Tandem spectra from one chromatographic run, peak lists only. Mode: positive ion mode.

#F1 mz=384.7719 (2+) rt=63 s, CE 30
102.0919 999
245.6865 581
446.8640 576
136.4314 541
352.6194 523
275.7275 496
185.2623 491
54.8242 478
206.2265 474
152.9656 472
70.8301 467
73.9267 455
91.3442 440
59.1220 429
70.7760 418

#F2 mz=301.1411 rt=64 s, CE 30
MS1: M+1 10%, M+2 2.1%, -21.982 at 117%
136.9400 999
92.1039 944
229.1969 512
180.9039 485
97.9374 390
181.8260 369

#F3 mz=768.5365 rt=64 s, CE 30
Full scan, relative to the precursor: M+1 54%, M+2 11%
92.1027 999
102.0918 913
75.0314 844
75.9571 804

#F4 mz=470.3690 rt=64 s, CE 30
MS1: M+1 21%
89.0601 999
92.1028 942
149.1017 605
168.8037 579
151.0882 578
156.1776 565
199.1529 547
69.8774 517

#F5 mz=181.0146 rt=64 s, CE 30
98.9758 999
116.9861 736
134.9965 285
116.9727 222
140.1048 126
140.9908 111
139.9885 82
140.0012 76
158.0126 71
128.8558 32
101.0331 32
149.9853 31
85.9354 29

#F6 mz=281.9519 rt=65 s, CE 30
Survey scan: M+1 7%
104.9926 999
92.1007 345
109.8743 341
127.8337 336
82.8811 304

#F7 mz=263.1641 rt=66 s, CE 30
119.0192 999
263.1632 859
161.0657 832
104.9925 420
179.0761 351
137.0296 289
101.0090 224
57.0709 153
161.0296 133
225.9185 106

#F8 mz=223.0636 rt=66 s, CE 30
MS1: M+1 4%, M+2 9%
223.0636 999
207.0331 239
98.9758 218
92.1046 178
149.0234 171
92.0995 140
71.0452 138
110.9812 131
53.9204 120

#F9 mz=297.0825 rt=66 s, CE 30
283.0299 999
256.2628 431
281.0520 330
225.0422 315
59.0612 303
153.0900 274
86.9461 216
53.0664 201

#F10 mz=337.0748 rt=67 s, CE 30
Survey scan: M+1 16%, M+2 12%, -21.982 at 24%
337.0737 999
92.1041 463
318.2435 422
52.9145 351
67.0094 349
57.0033 345

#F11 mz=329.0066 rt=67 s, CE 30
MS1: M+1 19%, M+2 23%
104.9927 999
98.9847 409
317.6800 266
320.8063 260
324.0400 230

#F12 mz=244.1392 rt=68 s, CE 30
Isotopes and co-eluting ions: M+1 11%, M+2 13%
161.0658 999
119.0191 822
142.0349 650
179.0762 526
137.0294 268
101.0088 197
160.0452 175
124.0247 69
184.0817 67
179.9778 39
161.0293 29
217.0917 26

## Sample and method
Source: Homo sapiens
Acquired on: Thermo Q Exactive Orbitrap
Study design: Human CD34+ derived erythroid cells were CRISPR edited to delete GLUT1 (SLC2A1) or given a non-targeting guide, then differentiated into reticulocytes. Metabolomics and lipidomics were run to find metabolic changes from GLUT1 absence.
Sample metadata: method: lipidomics, positive mode; extract: MeOH:MeCN:H2O (5:3:2); material: cultured CD34+-derived reticulocytes
Project: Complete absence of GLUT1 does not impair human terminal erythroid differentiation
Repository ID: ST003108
